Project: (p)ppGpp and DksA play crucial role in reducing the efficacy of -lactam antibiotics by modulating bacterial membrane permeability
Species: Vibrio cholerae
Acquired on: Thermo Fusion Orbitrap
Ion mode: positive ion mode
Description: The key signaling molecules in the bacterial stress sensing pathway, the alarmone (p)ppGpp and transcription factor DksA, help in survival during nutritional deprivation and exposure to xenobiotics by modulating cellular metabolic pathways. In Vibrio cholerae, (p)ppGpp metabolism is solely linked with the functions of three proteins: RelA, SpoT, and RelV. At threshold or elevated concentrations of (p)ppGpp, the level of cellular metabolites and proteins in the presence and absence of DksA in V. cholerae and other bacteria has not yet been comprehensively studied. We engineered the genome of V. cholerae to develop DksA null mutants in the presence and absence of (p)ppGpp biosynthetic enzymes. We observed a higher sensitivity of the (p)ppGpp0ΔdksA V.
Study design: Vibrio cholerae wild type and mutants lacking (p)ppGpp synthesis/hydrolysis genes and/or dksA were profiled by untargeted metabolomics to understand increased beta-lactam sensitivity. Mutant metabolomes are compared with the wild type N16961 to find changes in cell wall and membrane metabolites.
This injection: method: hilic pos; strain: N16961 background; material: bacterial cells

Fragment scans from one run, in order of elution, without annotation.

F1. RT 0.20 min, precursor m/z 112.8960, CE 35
n;Product m/z;Rel. Int.
1;51.0656;20.2
2;93.8668;17.6
3;112.8962;100.0

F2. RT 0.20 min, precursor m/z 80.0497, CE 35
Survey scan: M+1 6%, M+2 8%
n;Product m/z;Rel. Int.
1;53.0390;7.6
2;80.0499;100.0

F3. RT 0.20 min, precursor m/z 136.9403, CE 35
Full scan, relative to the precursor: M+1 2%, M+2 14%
n;Product m/z;Rel. Int.
1;57.9090;58.7
2;62.9885;55.3
3;66.0058;47.6
4;79.0457;54.9
5;81.0702;100.0
6;89.0082;49.7
7;95.0862;64.0

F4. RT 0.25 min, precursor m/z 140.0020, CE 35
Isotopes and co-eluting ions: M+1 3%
n;Product m/z;Rel. Int.
1;69.0337;100.0
2;70.9975;75.1
3;133.8996;62.6

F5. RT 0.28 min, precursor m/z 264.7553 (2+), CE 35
n;Product m/z;Rel. Int.
1;51.6978;6.3
2;53.4813;6.8
3;53.6244;7.2
4;58.0681;7.5
5;60.6638;7.1
6;65.7756;6.6
7;68.0711;8.2
8;79.6129;6.8
9;97.8547;6.7
10;102.5501;7.0
11;112.8963;67.4
12;114.8934;100.0
13;116.8915;13.3
14;142.2696;8.9
15;153.5681;8.2
16;173.5480;14.8
17;206.3151;6.6
18;249.4026;7.5
19;310.7298;7.5
20;354.4428;7.9

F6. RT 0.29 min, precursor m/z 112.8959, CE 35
n;Product m/z;Rel. Int.
1;54.9388;14.5
2;73.9898;16.4
3;108.9799;16.8
4;112.8962;100.0

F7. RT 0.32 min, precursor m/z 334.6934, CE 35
n;Product m/z;Rel. Int.
1;62.6422;4.3
2;81.6088;4.1
3;86.6321;4.0
4;90.1393;4.0
5;112.8962;100.0
6;115.4740;4.4
7;143.2658;4.5
8;152.9749;4.7
9;240.4256;4.3

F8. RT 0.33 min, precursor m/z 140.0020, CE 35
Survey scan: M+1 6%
n;Product m/z;Rel. Int.
1;69.0337;100.0
2;79.0378;66.4
3;121.0551;62.7

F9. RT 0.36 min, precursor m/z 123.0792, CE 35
n;Product m/z;Rel. Int.
1;66.0121;41.4
2;80.0498;93.8
3;82.0528;100.0

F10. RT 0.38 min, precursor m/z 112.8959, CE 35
n;Product m/z;Rel. Int.
1;62.1834;19.1
2;64.6557;18.3
3;65.4865;18.9
4;68.3372;17.9
5;77.6025;20.0
6;83.5696;17.4
7;87.8050;18.9
8;92.9980;18.7
9;93.2339;19.4
10;105.6223;18.1
11;112.8963;100.0

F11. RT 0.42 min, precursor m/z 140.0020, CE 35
n;Product m/z;Rel. Int.
1;69.0338;100.0
2;84.9026;41.7

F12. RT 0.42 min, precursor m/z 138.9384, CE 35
n;Product m/z;Rel. Int.
1;56.0133;46.1
2;66.0484;26.9
3;69.0337;100.0
4;121.0402;33.4
